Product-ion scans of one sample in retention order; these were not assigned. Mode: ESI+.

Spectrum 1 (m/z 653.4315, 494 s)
<peaks>
653.4239 ... 100
650.4138 ... 5
287.1494 ... 5
529.8504 ... 4
332.0677 ... 4
93.0696 ... 4
313.1733 ... 4
392.1593 ... 4
647.4175 ... 4
557.4811 ... 4
621.3786 ... 4
309.1266 ... 3
651.1228 ... 3
627.2737 ... 3
</peaks>

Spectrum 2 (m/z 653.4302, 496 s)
<peaks>
653.4222 ... 100
316.6628 ... 7
217.1090 ... 6
155.0712 ... 5
597.1845 ... 5
650.4984 ... 4
177.8613 ... 4
493.2983 ... 4
282.2812 ... 4
209.1212 ... 4
205.1399 ... 4
651.4357 ... 4
344.3595 ... 4
589.2310 ... 4
</peaks>

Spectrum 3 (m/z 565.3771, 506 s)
<peaks>
565.3704 ... 100
432.2755 ... 20
281.0798 ... 8
318.2036 ... 8
563.4084 ... 8
138.0908 ... 7
315.1961 ... 6
384.3374 ... 6
466.2495 ... 6
544.4308 ... 6
300.2686 ... 5
391.6708 ... 5
291.1445 ... 5
433.2768 ... 5
</peaks>

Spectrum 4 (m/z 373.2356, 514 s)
<peaks>
201.0890 ... 100
286.1558 ... 42
287.1557 ... 16
200.1255 ... 15
203.1793 ... 15
121.0840 ... 15
158.0972 ... 14
128.0667 ... 13
181.0933 ... 13
236.9985 ... 13
164.1109 ... 13
136.1114 ... 12
244.1752 ... 12
243.1456 ... 11
</peaks>

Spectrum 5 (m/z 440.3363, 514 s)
<peaks>
440.3309 ... 100
105.0686 ... 18
438.3122 ... 7
321.3232 ... 5
336.2666 ... 5
437.9294 ... 4
407.3999 ... 4
353.7712 ... 3
308.0097 ... 3
119.0854 ... 3
226.1421 ... 3
181.1220 ... 2
438.3852 ... 2
166.0749 ... 2
</peaks>

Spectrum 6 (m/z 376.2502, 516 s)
<peaks>
376.2468 ... 100
164.1095 ... 7
201.0871 ... 6
287.1475 ... 6
174.9674 ... 4
325.1786 ... 4
147.1146 ... 4
100.0751 ... 4
119.9792 ... 4
127.0447 ... 4
374.3750 ... 4
134.0912 ... 4
302.9318 ... 4
105.0681 ... 4
</peaks>

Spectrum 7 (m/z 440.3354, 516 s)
<peaks>
440.3313 ... 100
105.0705 ... 26
336.2670 ... 9
106.0731 ... 9
402.3466 ... 6
437.3893 ... 5
419.1613 ... 4
437.3329 ... 4
390.6562 ... 4
204.1075 ... 4
438.3408 ... 4
178.1602 ... 3
438.2060 ... 3
196.1328 ... 3
</peaks>

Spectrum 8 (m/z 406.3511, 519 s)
<peaks>
406.3479 ... 100
336.2700 ... 23
337.2684 ... 12
404.3377 ... 8
252.1716 ... 6
259.1543 ... 4
403.3857 ... 4
157.0104 ... 4
224.1475 ... 3
105.0654 ... 3
289.1595 ... 3
333.6750 ... 3
225.1610 ... 3
158.0197 ... 3
</peaks>

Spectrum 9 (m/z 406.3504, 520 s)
<peaks>
406.3469 ... 100
336.2696 ... 41
337.2729 ... 8
404.3896 ... 8
186.0851 ... 8
129.0198 ... 6
260.1651 ... 6
185.0780 ... 5
105.0664 ... 5
404.3244 ... 4
208.1219 ... 4
252.1660 ... 4
373.1370 ... 4
404.1314 ... 4
</peaks>

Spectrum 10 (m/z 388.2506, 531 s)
<peaks>
388.2466 ... 100
386.3784 ... 15
316.3011 ... 11
148.1126 ... 6
149.0229 ... 6
149.0966 ... 5
194.1157 ... 5
176.1072 ... 4
276.1213 ... 4
121.1039 ... 3
317.3034 ... 2
319.3107 ... 2
232.1999 ... 2
133.0937 ... 2
</peaks>

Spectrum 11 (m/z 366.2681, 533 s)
<peaks>
194.1177 ... 100
212.1279 ... 64
176.1054 ... 44
324.2521 ... 29
167.1067 ... 28
121.1017 ... 24
148.1115 ... 18
149.0971 ... 17
134.0988 ... 12
166.1243 ... 12
131.0837 ... 12
342.2080 ... 10
171.1103 ... 10
126.0648 ... 9
</peaks>

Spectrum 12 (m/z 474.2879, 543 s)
<peaks>
474.2821 ... 100
105.0679 ... 26
202.1218 ... 24
239.1485 ... 16
472.4038 ... 16
471.4168 ... 14
472.3551 ... 11
472.3195 ... 11
157.0989 ... 11
174.1258 ... 11
185.0804 ... 11
121.0655 ... 10
251.0476 ... 10
302.1357 ... 10
</peaks>

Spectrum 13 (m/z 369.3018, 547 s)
<peaks>
369.2972 ... 100
121.1020 ... 9
235.0796 ... 9
192.0750 ... 8
127.0387 ... 8
367.2286 ... 6
367.3480 ... 6
157.0988 ... 6
256.2992 ... 6
367.2756 ... 5
</peaks>

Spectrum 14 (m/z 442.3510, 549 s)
<peaks>
442.3465 ... 100
105.0705 ... 30
440.3195 ... 8
440.3980 ... 7
404.3484 ... 6
338.2833 ... 6
425.3729 ... 6
106.0691 ... 6
411.2749 ... 5
159.1166 ... 5
219.1801 ... 5
58.8957 ... 4
143.0922 ... 4
357.1159 ... 4
</peaks>

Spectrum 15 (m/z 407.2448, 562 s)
<peaks>
407.2399 ... 100
405.4168 ... 24
338.2868 ... 22
405.3089 ... 13
117.0731 ... 12
404.4299 ... 12
137.1385 ... 12
141.0592 ... 11
189.0438 ... 11
207.0652 ... 11
169.0804 ... 10
405.2642 ... 10
339.2859 ... 8
405.1993 ... 8
</peaks>

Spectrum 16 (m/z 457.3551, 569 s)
<peaks>
457.3494 ... 100
455.3353 ... 18
225.0504 ... 13
105.0678 ... 12
455.4030 ... 10
104.0591 ... 9
107.0900 ... 9
429.2907 ... 8
454.8327 ... 8
109.1014 ... 8
454.3470 ... 6
455.2944 ... 6
370.3114 ... 5
</peaks>

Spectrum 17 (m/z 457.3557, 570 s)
<peaks>
457.3506 ... 100
105.0684 ... 19
454.4055 ... 10
455.3429 ... 9
161.0941 ... 7
160.0388 ... 7
455.4242 ... 7
164.0686 ... 7
203.0824 ... 7
149.0891 ... 6
165.1403 ... 6
455.2389 ... 5
213.1695 ... 5
235.0488 ... 5
</peaks>

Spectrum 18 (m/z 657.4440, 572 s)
<peaks>
267.1220 ... 100
545.3082 ... 46
323.1829 ... 35
489.2435 ... 33
433.1877 ... 33
415.1760 ... 24
324.1903 ... 21
527.2971 ... 18
655.4574 ... 16
490.2534 ... 16
379.2376 ... 13
149.0575 ... 12
546.3088 ... 12
163.1128 ... 11
</peaks>

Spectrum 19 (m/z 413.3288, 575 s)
<peaks>
413.3236 ... 100
344.3338 ... 11
105.0689 ... 6
125.0619 ... 6
227.1246 ... 6
153.0567 ... 5
172.0559 ... 5
411.3558 ... 5
283.1877 ... 5
339.2526 ... 4
336.2725 ... 4
109.1006 ... 4
342.3206 ... 4
320.1372 ... 4
</peaks>

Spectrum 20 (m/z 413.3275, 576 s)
<peaks>
413.3225 ... 100
344.3296 ... 32
105.0672 ... 13
153.0558 ... 11
347.3375 ... 10
125.0577 ... 9
345.3338 ... 8
183.0658 ... 8
227.1289 ... 7
411.3823 ... 7
346.3408 ... 7
410.3821 ... 6
239.1500 ... 6
102.0584 ... 6
</peaks>

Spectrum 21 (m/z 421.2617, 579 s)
<peaks>
421.2569 ... 100
153.0541 ... 21
135.0440 ... 4
154.0549 ... 3
419.4353 ... 3
309.1322 ... 3
171.1373 ... 2
105.0718 ... 2
125.0602 ... 2
418.4202 ... 2
171.0652 ... 2
227.1291 ... 2
155.0660 ... 1
181.1226 ... 1
</peaks>

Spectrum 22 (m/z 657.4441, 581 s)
<peaks>
267.1243 ... 100
323.1857 ... 80
489.2510 ... 71
545.3088 ... 48
546.3121 ... 30
490.2566 ... 24
471.2341 ... 22
161.0802 ... 21
527.2962 ... 19
219.1727 ... 19
415.1716 ... 19
171.1420 ... 18
324.1934 ... 18
433.1859 ... 15
</peaks>

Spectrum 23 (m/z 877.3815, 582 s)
<peaks>
877.3738 ... 100
875.5532 ... 13
421.2542 ... 12
875.4056 ... 12
874.5764 ... 9
686.4258 ... 9
197.0575 ... 8
158.1147 ... 8
245.1599 ... 8
667.5750 ... 8
354.2542 ... 8
422.2594 ... 7
875.6366 ... 7
507.2974 ... 6
</peaks>

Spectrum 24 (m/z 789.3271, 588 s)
<peaks>
789.3227 ... 100
421.2539 ... 18
786.5739 ... 14
221.1118 ... 12
787.4927 ... 11
785.3508 ... 11
421.3180 ... 9
184.0759 ... 9
433.1873 ... 9
431.2754 ... 9
605.4197 ... 9
173.1351 ... 9
295.1969 ... 9
744.2407 ... 8
</peaks>

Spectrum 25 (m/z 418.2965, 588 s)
<peaks>
153.0549 ... 100
418.2934 ... 67
227.1291 ... 64
135.0427 ... 48
416.4211 ... 33
139.1094 ... 25
171.0648 ... 24
325.2031 ... 22
416.2813 ... 22
228.1352 ... 21
234.1145 ... 19
125.0609 ... 18
197.1368 ... 16
401.4132 ... 15
</peaks>

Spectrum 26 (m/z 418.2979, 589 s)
<peaks>
416.4250 ... 100
153.0566 ... 98
171.0651 ... 89
227.1283 ... 83
415.4137 ... 65
416.2783 ... 53
125.0621 ... 41
341.1794 ... 33
310.6971 ... 31
410.2603 ... 31
113.0019 ... 30
181.1259 ... 30
215.1439 ... 30
361.2403 ... 27
</peaks>

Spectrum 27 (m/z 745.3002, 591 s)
<peaks>
745.2955 ... 100
742.4827 ... 9
743.4026 ... 9
741.4827 ... 9
743.4415 ... 9
197.1553 ... 8
159.1016 ... 8
173.1209 ... 8
183.1385 ... 8
198.1423 ... 8
301.1828 ... 8
742.5566 ... 6
743.6174 ... 6
187.1094 ... 6
</peaks>

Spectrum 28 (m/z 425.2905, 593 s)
<peaks>
425.2867 ... 100
423.2713 ... 71
358.3464 ... 43
356.3297 ... 36
152.0227 ... 23
199.1557 ... 20
211.0789 ... 19
171.1104 ... 19
389.9215 ... 19
386.3052 ... 18
359.3396 ... 17
422.4140 ... 15
253.2002 ... 15
422.3664 ... 14
</peaks>

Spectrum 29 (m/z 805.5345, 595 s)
<peaks>
805.5283 ... 100
184.0761 ... 32
187.1164 ... 14
803.5208 ... 12
217.1495 ... 11
419.2971 ... 11
416.2660 ... 9
418.2921 ... 9
261.1059 ... 8
803.5690 ... 8
311.2580 ... 8
729.2224 ... 8
320.8178 ... 8
211.0849 ... 7
</peaks>

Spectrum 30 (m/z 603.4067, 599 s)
<peaks>
603.4016 ... 100
223.1422 ... 28
387.2557 ... 21
361.2128 ... 17
364.2397 ... 16
600.4601 ... 16
543.3812 ... 16
269.1570 ... 15
280.2157 ... 14
601.4619 ... 14
325.2136 ... 13
601.4886 ... 12
253.1113 ... 12
409.2768 ... 12
</peaks>

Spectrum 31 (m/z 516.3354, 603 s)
<peaks>
516.3292 ... 100
404.2058 ... 14
105.0720 ... 14
248.1287 ... 12
513.4188 ... 12
513.3515 ... 11
514.4351 ... 11
232.1256 ... 10
347.2336 ... 10
272.9540 ... 9
95.0854 ... 9
151.0410 ... 9
236.1639 ... 9
456.3039 ... 9
</peaks>

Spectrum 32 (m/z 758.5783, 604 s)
<peaks>
185.1536 ... 100
758.5699 ... 77
184.0734 ... 67
756.5462 ... 62
186.1567 ... 21
756.4760 ... 21
349.2228 ... 17
481.1700 ... 14
755.1869 ... 14
455.2760 ... 13
755.6036 ... 11
147.1215 ... 10
187.1134 ... 10
430.3018 ... 10
</peaks>

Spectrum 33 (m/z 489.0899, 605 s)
<peaks>
149.0238 ... 100
486.4088 ... 63
489.0847 ... 51
487.4127 ... 39
417.0224 ... 28
105.0709 ... 16
172.9551 ... 15
205.0883 ... 14
419.0214 ... 13
150.0271 ... 13
487.3282 ... 12
165.1662 ... 10
109.1035 ... 10
245.0810 ... 8
</peaks>

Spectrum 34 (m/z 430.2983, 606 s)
<peaks>
430.2936 ... 100
428.4219 ... 25
427.3333 ... 7
358.3459 ... 7
123.1145 ... 6
427.4037 ... 6
428.3487 ... 6
428.2985 ... 5
360.3619 ... 5
318.2080 ... 4
318.1667 ... 3
359.3531 ... 3
155.1530 ... 3
428.2699 ... 3
</peaks>

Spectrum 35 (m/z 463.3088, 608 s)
<peaks>
105.0695 ... 100
460.3942 ... 90
461.3925 ... 76
460.4742 ... 63
427.3540 ... 60
428.3717 ... 54
460.2412 ... 51
460.4383 ... 51
445.3665 ... 46
461.3216 ... 46
121.1003 ... 43
447.3470 ... 41
225.0763 ... 40
283.1587 ... 38
</peaks>

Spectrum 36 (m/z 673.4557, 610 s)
<peaks>
673.4483 ... 100
671.4263 ... 29
670.9539 ... 17
671.4705 ... 16
671.4873 ... 15
670.4421 ... 12
384.3803 ... 9
431.3042 ... 7
430.2825 ... 7
421.2566 ... 7
373.1829 ... 6
389.2498 ... 6
280.2702 ... 6
420.7180 ... 6
</peaks>

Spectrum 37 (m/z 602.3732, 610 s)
<peaks>
602.3670 ... 100
246.1486 ... 38
274.1436 ... 32
228.1392 ... 24
292.1541 ... 23
105.0695 ... 21
482.3145 ... 18
542.3469 ... 16
600.4331 ... 15
430.2237 ... 15
543.3431 ... 15
370.1955 ... 15
599.4967 ... 15
247.1541 ... 14
</peaks>

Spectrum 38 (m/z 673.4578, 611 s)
<peaks>
673.4486 ... 100
671.4246 ... 27
670.9474 ... 17
670.4550 ... 16
388.2439 ... 12
332.1840 ... 10
354.2728 ... 10
463.3115 ... 8
144.0788 ... 8
670.5214 ... 8
611.3945 ... 8
217.2018 ... 7
517.2586 ... 7
206.1467 ... 7
</peaks>

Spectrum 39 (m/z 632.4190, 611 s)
<peaks>
632.4105 ... 100
403.2064 ... 26
630.4734 ... 22
251.0874 ... 21
575.3586 ... 19
269.1013 ... 18
463.2280 ... 16
461.2726 ... 15
630.3915 ... 15
460.2652 ... 14
464.2397 ... 14
629.4095 ... 12
381.2284 ... 11
205.0861 ... 11
</peaks>

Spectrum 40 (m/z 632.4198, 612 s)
<peaks>
632.4167 ... 100
251.0919 ... 71
460.2668 ... 69
575.3591 ... 46
463.2290 ... 45
630.4185 ... 38
630.4780 ... 34
403.2094 ... 33
572.3957 ... 29
461.2721 ... 25
269.1032 ... 24
515.3318 ... 23
520.2926 ... 22
629.4222 ... 22
</peaks>

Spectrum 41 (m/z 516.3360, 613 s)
<peaks>
516.3315 ... 100
202.1234 ... 18
248.1296 ... 15
344.1849 ... 8
175.1121 ... 7
220.1343 ... 6
266.1364 ... 6
456.3081 ... 5
249.1311 ... 5
203.1248 ... 5
147.1174 ... 4
230.1168 ... 4
174.1283 ... 3
400.2444 ... 3
</peaks>

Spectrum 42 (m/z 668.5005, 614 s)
<peaks>
185.1538 ... 100
668.4946 ... 60
186.1579 ... 23
666.4610 ... 18
665.4775 ... 17
607.4268 ... 15
343.1923 ... 11
648.4457 ... 11
665.2709 ... 11
389.2438 ... 10
664.5594 ... 10
434.2607 ... 10
551.3910 ... 9
279.1896 ... 8
</peaks>

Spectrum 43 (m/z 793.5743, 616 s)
<peaks>
793.5632 ... 100
790.4653 ... 18
625.3624 ... 14
184.0745 ... 13
791.5425 ... 13
790.5536 ... 11
791.4779 ... 9
218.0672 ... 9
282.8563 ... 9
197.1048 ... 9
299.1411 ... 9
439.3371 ... 9
329.1851 ... 8
436.0169 ... 8
</peaks>

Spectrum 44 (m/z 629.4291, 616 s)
<peaks>
629.4239 ... 100
572.3855 ... 19
147.0938 ... 14
626.4714 ... 14
627.3803 ... 11
626.3502 ... 10
518.2865 ... 10
438.2831 ... 10
460.2587 ... 10
144.0835 ... 9
353.1624 ... 9
462.8200 ... 9
205.0824 ... 9
269.1034 ... 9
</peaks>

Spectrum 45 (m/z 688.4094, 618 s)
<peaks>
688.4027 ... 100
686.4569 ... 19
685.4329 ... 12
374.2409 ... 10
268.1707 ... 10
686.5262 ... 10
684.4601 ... 10
209.1383 ... 9
300.1532 ... 9
613.4135 ... 8
214.1173 ... 8
359.2230 ... 8
121.0981 ... 8
278.1893 ... 8
</peaks>

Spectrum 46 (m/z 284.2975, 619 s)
<peaks>
284.2934 ... 100
121.1005 ... 17
265.2585 ... 11
247.2407 ... 9
139.1141 ... 9
266.2512 ... 8
153.1274 ... 8
123.1184 ... 7
207.1272 ... 7
48.9712 ... 6
95.0833 ... 6
248.2408 ... 6
238.1082 ... 6
178.1752 ... 5
</peaks>

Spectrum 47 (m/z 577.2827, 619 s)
<peaks>
577.2783 ... 100
575.4242 ... 16
558.4728 ... 12
575.4615 ... 11
177.1617 ... 9
474.3724 ... 9
465.1437 ... 9
557.3721 ... 8
574.4484 ... 8
575.3743 ... 8
223.1493 ... 8
258.1123 ... 8
217.1694 ... 7
521.3935 ... 7
</peaks>

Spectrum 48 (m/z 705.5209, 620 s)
<peaks>
705.5112 ... 100
703.4642 ... 15
702.4787 ... 9
703.5059 ... 9
195.8976 ... 8
702.4163 ... 7
702.5192 ... 7
187.9275 ... 7
276.1863 ... 6
624.8004 ... 6
143.1540 ... 6
291.1816 ... 6
399.3394 ... 6
488.7106 ... 6
</peaks>

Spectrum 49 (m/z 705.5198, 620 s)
<peaks>
705.5113 ... 100
702.5577 ... 4
703.5249 ... 4
703.4608 ... 3
702.4543 ... 3
484.3896 ... 3
565.3259 ... 3
229.1592 ... 2
231.2170 ... 2
308.1178 ... 2
329.1549 ... 2
696.8964 ... 2
253.1645 ... 2
184.0745 ... 2
</peaks>

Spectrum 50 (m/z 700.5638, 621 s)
<peaks>
700.5562 ... 100
683.5345 ... 25
698.5245 ... 25
697.4493 ... 21
216.1068 ... 17
621.3997 ... 17
295.1203 ... 15
684.5408 ... 15
698.4495 ... 15
435.1451 ... 15
121.1035 ... 14
281.1529 ... 14
202.0976 ... 14
176.1441 ... 13
</peaks>

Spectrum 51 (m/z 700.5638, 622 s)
<peaks>
700.5534 ... 100
697.4688 ... 27
698.4556 ... 21
683.5201 ... 20
133.0801 ... 16
397.3247 ... 15
405.2987 ... 15
137.0991 ... 14
183.0842 ... 14
438.2327 ... 14
315.2202 ... 13
295.1255 ... 13
244.1682 ... 13
323.2130 ... 12
</peaks>

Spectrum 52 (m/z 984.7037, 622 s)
<peaks>
984.6906 ... 100
591.3468 ... 11
982.6869 ... 10
243.1272 ... 9
320.2969 ... 9
260.1322 ... 8
289.1724 ... 8
981.6489 ... 8
982.5804 ... 7
982.4416 ... 6
</peaks>

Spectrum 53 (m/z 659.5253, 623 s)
<peaks>
657.5363 ... 100
657.4022 ... 58
659.5193 ... 58
641.5123 ... 55
642.5142 ... 50
656.5283 ... 45
126.0560 ... 38
656.4009 ... 33
398.2930 ... 30
350.2686 ... 28
639.4991 ... 28
239.1772 ... 27
320.2577 ... 26
646.3876 ... 26
</peaks>

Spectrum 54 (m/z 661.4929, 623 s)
<peaks>
661.4849 ... 100
641.5114 ... 6
144.0673 ... 6
126.0531 ... 4
642.5090 ... 3
658.4921 ... 3
338.2715 ... 3
659.5234 ... 3
659.4285 ... 2
497.4288 ... 2
350.2691 ... 2
245.1878 ... 2
374.2360 ... 2
657.5576 ... 2
</peaks>

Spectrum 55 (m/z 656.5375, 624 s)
<peaks>
656.5334 ... 100
639.5034 ... 53
144.0669 ... 35
653.4564 ... 32
641.5097 ... 28
338.2734 ... 25
653.3867 ... 23
654.4739 ... 20
296.1815 ... 17
653.5656 ... 16
133.0865 ... 15
167.1786 ... 15
638.4783 ... 15
91.0753 ... 15
</peaks>

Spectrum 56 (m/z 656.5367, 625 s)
<peaks>
656.5299 ... 100
653.4979 ... 20
639.4924 ... 14
281.1299 ... 12
653.4596 ... 12
305.1475 ... 11
641.5119 ... 11
654.4053 ... 11
603.4515 ... 10
652.5229 ... 9
339.2746 ... 8
653.3683 ... 8
203.1651 ... 8
654.4668 ... 8
</peaks>

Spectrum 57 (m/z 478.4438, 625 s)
<peaks>
478.4398 ... 100
476.4275 ... 48
381.2828 ... 15
303.1716 ... 13
362.3894 ... 13
314.2858 ... 11
418.2699 ... 9
131.0859 ... 9
391.3020 ... 8
186.0485 ... 8
267.2600 ... 8
155.0897 ... 7
463.3680 ... 7
105.0731 ... 7
</peaks>

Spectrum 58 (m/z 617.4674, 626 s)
<peaks>
617.4602 ... 100
615.3884 ... 4
313.1409 ... 3
614.3873 ... 2
614.5058 ... 2
615.5211 ... 2
105.0667 ... 2
320.1444 ... 2
602.5108 ... 2
335.8690 ... 2
315.8814 ... 2
136.0929 ... 2
203.1509 ... 2
217.1198 ... 2
</peaks>

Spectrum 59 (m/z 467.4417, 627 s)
<peaks>
467.4361 ... 100
464.4211 ... 19
464.3345 ... 16
465.4264 ... 15
400.3895 ... 13
465.3094 ... 10
465.2296 ... 9
135.1109 ... 9
356.1957 ... 8
397.3561 ... 8
80.0363 ... 7
398.3772 ... 7
153.1108 ... 7
399.3636 ... 7
</peaks>

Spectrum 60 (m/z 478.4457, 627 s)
<peaks>
478.4399 ... 100
476.4244 ... 37
459.3569 ... 13
476.2983 ... 12
374.3760 ... 11
349.2634 ... 10
476.3328 ... 10
166.1569 ... 9
295.1933 ... 8
240.1135 ... 8
458.3794 ... 8
391.1829 ... 8
462.3393 ... 7
111.1167 ... 7
</peaks>

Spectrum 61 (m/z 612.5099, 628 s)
<peaks>
612.5062 ... 100
595.4833 ... 29
235.1348 ... 20
309.2361 ... 19
596.4851 ... 18
609.4753 ... 18
219.1872 ... 18
194.1619 ... 17
221.1422 ... 17
163.0719 ... 17
609.4404 ... 15
610.5154 ... 15
228.1459 ... 15
574.4847 ... 15
</peaks>

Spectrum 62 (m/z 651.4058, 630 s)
<peaks>
651.4006 ... 100
615.4253 ... 52
616.4194 ... 29
649.3962 ... 18
203.0495 ... 17
648.4831 ... 12
157.8746 ... 10
648.4476 ... 10
585.8998 ... 10
550.3563 ... 10
202.1231 ... 9
175.1557 ... 8
354.3362 ... 8
593.4724 ... 8
</peaks>

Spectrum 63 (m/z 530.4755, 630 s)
<peaks>
530.4701 ... 100
105.0685 ... 33
528.4595 ... 31
527.4371 ... 13
528.4108 ... 12
527.5011 ... 10
514.3315 ... 8
505.7304 ... 8
528.3303 ... 7
511.3441 ... 7
527.3444 ... 7
429.1410 ... 7
386.2535 ... 6
217.2032 ... 6
</peaks>

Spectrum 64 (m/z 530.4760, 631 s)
<peaks>
530.4713 ... 100
105.0677 ... 21
528.4655 ... 17
426.4164 ... 11
501.7401 ... 10
527.4821 ... 8
167.0748 ... 8
257.1739 ... 8
195.0858 ... 8
177.0348 ... 7
428.3847 ... 7
277.2484 ... 7
288.6995 ... 7
260.1453 ... 7
</peaks>

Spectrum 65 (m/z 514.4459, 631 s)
<peaks>
514.4393 ... 100
512.4241 ... 44
105.0696 ... 19
239.1700 ... 13
412.3985 ... 12
213.0711 ... 10
109.1061 ... 8
414.4047 ... 8
511.4644 ... 8
225.0892 ... 8
215.0921 ... 8
323.1801 ... 8
167.0744 ... 7
220.0896 ... 7
</peaks>

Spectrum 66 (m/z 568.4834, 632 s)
<peaks>
568.4778 ... 100
551.4535 ... 63
566.4767 ... 28
552.4521 ... 24
133.0854 ... 21
265.1659 ... 19
313.3111 ... 18
565.4587 ... 17
566.4355 ... 17
327.2000 ... 17
566.3997 ... 17
313.2783 ... 16
565.2321 ... 15
565.3938 ... 15
</peaks>

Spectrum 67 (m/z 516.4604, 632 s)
<peaks>
516.4572 ... 100
514.4401 ... 96
269.1422 ... 16
105.0688 ... 16
513.4351 ... 14
194.0539 ... 10
213.0761 ... 9
513.3111 ... 9
193.0468 ... 8
354.7597 ... 7
240.1740 ... 7
336.2848 ... 6
497.3858 ... 6
497.4177 ... 6
</peaks>

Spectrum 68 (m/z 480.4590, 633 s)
<peaks>
480.4533 ... 100
478.4373 ... 81
105.0666 ... 17
477.4296 ... 12
412.3947 ... 10
423.2796 ... 8
315.0302 ... 7
463.3511 ... 7
133.0957 ... 6
159.0809 ... 6
478.2318 ... 6
152.1481 ... 5
205.1835 ... 5
413.3952 ... 5
</peaks>

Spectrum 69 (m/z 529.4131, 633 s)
<peaks>
529.4061 ... 100
105.0696 ... 10
527.4414 ... 7
526.4937 ... 5
527.4953 ... 3
526.4453 ... 3
426.4110 ... 3
134.0925 ... 2
111.1152 ... 2
527.3649 ... 2
456.4205 ... 2
311.2947 ... 2
481.3219 ... 2
160.0913 ... 2
</peaks>

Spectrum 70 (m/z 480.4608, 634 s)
<peaks>
480.4541 ... 100
478.4362 ... 73
105.0720 ... 21
478.3619 ... 16
477.4259 ... 15
413.3990 ... 10
463.4108 ... 9
206.1809 ... 9
312.7045 ... 8
167.0808 ... 8
149.1355 ... 8
380.3279 ... 7
264.1154 ... 7
478.3107 ... 7
</peaks>

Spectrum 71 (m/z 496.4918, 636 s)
<peaks>
496.4847 ... 100
426.4099 ... 22
494.4647 ... 16
493.4589 ... 15
494.3954 ... 13
493.3824 ... 9
452.2744 ... 8
160.1140 ... 8
435.3404 ... 8
427.4136 ... 8
147.1120 ... 8
493.3058 ... 7
477.3745 ... 7
109.0977 ... 6
</peaks>

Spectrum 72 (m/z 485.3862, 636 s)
<peaks>
485.3822 ... 100
483.4716 ... 19
482.4729 ... 13
412.3921 ... 7
483.3707 ... 4
123.0771 ... 3
105.0679 ... 3
239.1655 ... 3
414.3705 ... 2
91.0507 ... 2
250.1206 ... 2
456.2807 ... 2
201.1485 ... 2
225.0715 ... 2
</peaks>

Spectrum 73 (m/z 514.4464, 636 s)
<peaks>
514.4410 ... 100
512.4251 ... 29
512.4777 ... 27
213.0709 ... 18
267.1183 ... 9
105.0697 ... 8
311.2938 ... 8
123.0815 ... 8
177.1197 ... 8
342.3295 ... 8
415.4035 ... 8
145.1001 ... 8
198.0864 ... 8
95.0865 ... 8
</peaks>

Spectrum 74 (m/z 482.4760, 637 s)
<peaks>
482.4712 ... 100
480.4571 ... 95
412.3951 ... 19
177.0906 ... 12
479.4519 ... 12
190.1610 ... 11
480.5156 ... 10
463.4043 ... 9
117.0715 ... 8
448.2785 ... 8
241.1194 ... 8
307.2741 ... 8
385.2271 ... 8
480.3644 ... 7
</peaks>

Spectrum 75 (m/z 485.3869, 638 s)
<peaks>
485.3822 ... 100
483.4746 ... 12
482.4714 ... 10
105.0709 ... 3
385.2410 ... 3
466.1584 ... 2
121.1048 ... 2
483.3618 ... 2
109.1023 ... 1
412.3809 ... 1
396.3508 ... 1
133.0958 ... 1
247.1445 ... 1
225.0734 ... 1
</peaks>

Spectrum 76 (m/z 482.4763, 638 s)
<peaks>
482.4704 ... 100
480.4561 ... 72
473.7951 ... 18
239.1489 ... 17
464.4052 ... 12
135.1041 ... 10
413.3994 ... 10
463.3964 ... 9
385.7581 ... 8
479.4376 ... 8
365.3068 ... 8
465.3748 ... 8
189.1703 ... 7
163.1127 ... 7
</peaks>

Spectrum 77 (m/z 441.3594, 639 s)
<peaks>
441.3547 ... 100
372.3578 ... 7
439.3147 ... 7
209.1319 ... 4
237.1426 ... 3
328.0530 ... 3
301.2838 ... 3
402.2656 ... 3
97.1012 ... 3
181.0827 ... 3
374.3772 ... 3
324.1184 ... 2
</peaks>

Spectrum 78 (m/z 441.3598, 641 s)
<peaks>
441.3551 ... 100
374.3823 ... 5
260.2381 ... 4
439.3150 ... 4
131.0819 ... 4
105.0657 ... 4
438.2995 ... 3
382.2227 ... 3
128.0687 ... 3
172.0890 ... 3
276.2490 ... 3
373.3574 ... 2
439.3955 ... 2
402.2689 ... 2
</peaks>

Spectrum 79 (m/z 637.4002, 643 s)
<peaks>
635.3766 ... 100
251.0924 ... 33
205.0885 ... 20
186.1600 ... 13
233.0800 ... 12
252.0944 ... 11
320.1449 ... 10
618.6168 ... 9
187.0757 ... 9
463.2317 ... 9
131.0831 ... 9
575.3666 ... 9
624.4291 ... 9
334.1601 ... 9
</peaks>

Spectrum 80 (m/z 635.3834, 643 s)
<peaks>
635.3773 ... 100
251.0932 ... 80
205.0865 ... 43
233.0846 ... 21
463.2265 ... 20
211.0969 ... 20
269.1029 ... 17
252.0976 ... 16
633.4995 ... 14
223.0961 ... 14
633.4216 ... 14
177.0903 ... 12
575.3568 ... 12
521.2906 ... 12
</peaks>

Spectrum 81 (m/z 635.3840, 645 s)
<peaks>
635.3764 ... 100
251.0922 ... 79
205.0860 ... 47
233.0800 ... 22
211.0963 ... 18
633.4146 ... 17
463.2285 ... 16
187.0770 ... 16
269.1085 ... 14
252.0938 ... 14
223.0971 ... 13
633.4622 ... 13
632.4143 ... 12
515.3374 ... 11
</peaks>

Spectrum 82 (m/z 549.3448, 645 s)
<peaks>
549.3395 ... 100
546.4658 ... 14
185.0798 ... 14
207.0629 ... 13
547.3633 ... 11
489.3175 ... 11
161.0594 ... 9
292.1472 ... 9
225.0712 ... 8
179.0707 ... 7
293.1590 ... 7
283.2603 ... 7
269.1007 ... 6
379.2019 ... 6
</peaks>

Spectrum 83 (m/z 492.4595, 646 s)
<peaks>
490.4388 ... 100
489.3232 ... 35
125.1331 ... 18
490.3169 ... 18
426.4110 ... 16
265.0792 ... 14
333.1919 ... 14
252.1280 ... 13
490.3694 ... 11
190.0940 ... 11
219.1737 ... 11
389.4017 ... 10
331.0975 ... 10
151.0650 ... 9
</peaks>

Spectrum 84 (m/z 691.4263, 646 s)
<peaks>
691.4162 ... 100
689.5189 ... 11
688.5470 ... 7
280.1215 ... 6
279.1278 ... 6
688.5114 ... 5
654.4601 ... 4
219.1719 ... 4
163.1051 ... 4
230.1964 ... 4
375.2952 ... 4
327.1139 ... 4
622.5315 ... 4
688.8304 ... 4
</peaks>

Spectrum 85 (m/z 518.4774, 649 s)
<peaks>
518.4714 ... 100
516.4552 ... 60
105.0708 ... 16
515.4392 ... 14
515.3529 ... 12
516.3497 ... 9
106.0726 ... 7
217.1903 ... 7
415.4011 ... 7
450.4033 ... 7
225.1210 ... 6
412.3819 ... 6
515.7631 ... 5
164.9467 ... 5
</peaks>

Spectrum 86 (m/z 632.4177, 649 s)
<peaks>
251.0905 ... 100
632.4153 ... 87
269.1026 ... 50
630.4107 ... 47
381.2260 ... 46
629.4036 ... 42
630.4603 ... 42
630.4395 ... 39
205.0864 ... 38
575.3591 ... 36
630.4208 ... 31
629.5208 ... 31
572.3908 ... 30
520.2921 ... 28
</peaks>

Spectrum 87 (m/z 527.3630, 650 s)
<peaks>
207.0646 ... 100
225.0750 ... 90
161.0592 ... 66
179.0716 ... 64
355.2089 ... 62
525.3499 ... 57
151.0769 ... 50
183.0648 ... 48
105.0713 ... 44
281.1400 ... 36
524.5046 ... 34
189.0531 ... 29
411.2746 ... 28
226.0773 ... 27
</peaks>

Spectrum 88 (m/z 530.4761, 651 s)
<peaks>
530.4715 ... 100
528.4530 ... 18
185.0825 ... 16
225.0759 ... 16
105.0683 ... 14
161.0604 ... 13
183.0645 ... 13
356.2133 ... 10
167.0719 ... 10
180.0734 ... 9
281.1381 ... 7
299.1466 ... 6
355.2147 ... 6
189.0541 ... 6
</peaks>

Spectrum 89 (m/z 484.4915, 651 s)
<peaks>
484.4870 ... 100
482.4696 ... 61
415.4169 ... 12
414.4107 ... 12
177.1506 ... 11
482.3793 ... 10
144.0814 ... 9
105.0680 ... 9
204.1588 ... 8
412.3941 ... 8
323.2338 ... 7
302.2916 ... 6
225.0825 ... 6
465.4073 ... 6
</peaks>

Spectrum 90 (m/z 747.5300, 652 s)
<peaks>
747.5206 ... 100
184.0696 ... 14
743.4572 ... 12
398.3191 ... 11
413.2335 ... 11
743.5740 ... 10
493.4137 ... 9
404.2312 ... 9
179.1209 ... 9
745.5026 ... 8
744.4946 ... 8
716.5009 ... 8
223.1362 ... 8
228.1340 ... 8
</peaks>

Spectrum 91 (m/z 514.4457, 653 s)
<peaks>
512.4247 ... 100
512.4830 ... 59
495.4328 ... 44
221.2271 ... 38
512.3805 ... 38
494.4109 ... 34
308.2369 ... 32
163.0720 ... 32
401.1940 ... 32
388.2933 ... 30
189.1685 ... 26
472.3232 ... 26
138.0930 ... 26
511.4063 ... 24
</peaks>

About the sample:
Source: Cyanobacteria
Acquired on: maXis
Preparation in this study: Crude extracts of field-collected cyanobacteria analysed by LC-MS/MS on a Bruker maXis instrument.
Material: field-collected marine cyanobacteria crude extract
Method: maXis LC-MS/MS
Title: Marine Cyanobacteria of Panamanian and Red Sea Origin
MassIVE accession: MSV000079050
